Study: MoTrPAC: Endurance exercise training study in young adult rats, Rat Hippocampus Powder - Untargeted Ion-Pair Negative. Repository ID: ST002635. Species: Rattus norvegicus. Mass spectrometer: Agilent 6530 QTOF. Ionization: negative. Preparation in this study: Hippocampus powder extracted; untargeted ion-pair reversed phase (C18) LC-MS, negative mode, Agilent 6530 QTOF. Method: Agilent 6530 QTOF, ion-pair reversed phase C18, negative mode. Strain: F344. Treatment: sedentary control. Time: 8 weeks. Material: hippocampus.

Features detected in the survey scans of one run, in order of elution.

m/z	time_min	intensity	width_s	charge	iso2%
420.058	2.14	1.2e3	10	-	-
939.990	2.14	9.0e2	14	-	-
491.134	2.15	1.9e3	9	-	-
309.046	2.15	1.1e3	4	-	-
236.004	2.17	1.4e3	12	-	-
497.152	2.17	1.1e3	11	-	-
180.067	2.19	4.3e3	9	-	-
480.203	2.19	1.8e3	6	-	-
541.133	2.19	1.6e3	8	-	-
250.952	2.19	1.5e3	13	-	-
662.178	2.19	1.1e3	6	-	-
354.083	2.19	1.1e3	6	-	-
304.102	2.19	1.1e3	12	-	-
536.206	2.19	1.0e3	8	-	-
325.041	2.20	2.3e3	9	-	-
333.144	2.20	2.2e3	9	-	-
409.130	2.20	1.9e3	10	-	-
562.204	2.20	1.7e3	13	-	-
415.149	2.20	1.4e3	5	-	-
530.186	2.20	1.3e3	8	-	-
405.104	2.20	1.2e3	5	-	-
370.080	2.22	1.8e3	29	-	-
568.226	2.22	1.4e3	10	-	-
535.195	2.22	8.9e2	7	-	-
573.134	2.24	1.1e3	7	-	-
446.066	2.29	1.2e3	27	-	-
638.975	2.29	1.0e3	5	-	-
528.068	2.30	1.4e3	24	-	-
132.924	2.30	1.3e3	25	-	-
634.063	2.30	1.2e3	8	-	-
472.054	2.30	9.8e2	10	-	-
447.173	2.32	2.6e3	18	-	-
424.137	2.32	2.3e3	9	-	-
288.076	2.32	1.6e3	24	-	-
616.085	2.32	1.3e3	6	-	-
687.161	2.32	1.3e3	8	-	-
781.116	2.32	1.2e3	9	-	-
611.175	2.32	1.1e3	11	-	-
376.098	2.32	1.1e3	16	-	-
118.929	2.32	8.8e2	12	-	-
523.156	2.34	3.3e3	11	-	-
212.091	2.34	2.1e3	18	-	-
546.042	2.34	1.7e3	24	-	-
623.135	2.34	1.7e3	16	-	-
517.139	2.34	1.1e3	16	-	-
514.076	2.34	1.0e3	13	-	-
667.152	2.34	9.8e2	11	-	-
582.128	2.34	9.5e2	9	-	-
681.134	2.34	9.3e2	10	-	-
130.088	2.35	2.3e3	12	-	-
605.159	2.35	1.9e3	23	-	-
617.116	2.35	1.6e3	15	-	-
753.327	2.35	1.6e3	5	-	-
694.205	2.35	1.5e3	12	-	-
687.154	2.35	1.4e3	13	-	-
796.250	2.35	1.3e3	7	1	-
682.256	2.35	1.2e3	18	-	-
431.080	2.35	1.1e3	9	-	-
417.074	2.35	1.1e3	6	-	-
618.219	2.35	1.0e3	16	-	-
441.153	2.37	3.6e3	12	1	-
365.169	2.37	3.2e3	9	-	-
512.227	2.37	3.1e3	8	-	-
714.247	2.37	2.7e3	8	-	-
289.184	2.37	2.7e3	9	-	-
665.303	2.37	2.4e3	6	-	-
555.235	2.37	2.3e3	9	-	-
442.262	2.37	2.2e3	6	-	-
701.102	2.37	1.9e3	13	-	-
671.322	2.37	1.8e3	7	-	-
595.337	2.37	1.7e3	6	-	-
778.279	2.37	1.7e3	7	-	-
683.120	2.37	1.6e3	10	-	-
487.090	2.37	1.6e3	8	-	-
626.204	2.37	1.5e3	11	-	-
599.142	2.37	1.4e3	22	-	-
747.307	2.37	1.4e3	7	-	-
688.182	2.37	1.4e3	8	-	-
536.220	2.37	1.3e3	9	-	-
708.312	2.37	1.3e3	8	-	-
607.292	2.37	1.3e3	4	-	-
479.146	2.37	1.2e3	11	-	-
453.194	2.37	1.2e3	7	-	-
878.250	2.37	1.2e3	8	-	-
200.056	2.37	1.2e3	9	-	-
725.179	2.37	1.2e3	9	-	-
588.211	2.37	1.2e3	9	-	-
524.264	2.37	1.1e3	8	-	-
588.114	2.37	1.1e3	5	-	-
742.396	2.37	1.1e3	6	-	-
670.216	2.37	1.1e3	10	-	-
461.122	2.37	1.0e3	4	-	-
771.298	2.37	9.1e2	4	-	-
801.161	2.37	9.0e2	7	-	-
518.246	2.39	4.1e3	8	-	-
359.151	2.39	3.5e3	10	-	-
589.319	2.39	3.0e3	6	-	-
702.293	2.39	2.9e3	8	-	-
631.220	2.39	2.9e3	11	1	-
583.299	2.39	2.7e3	6	-	-
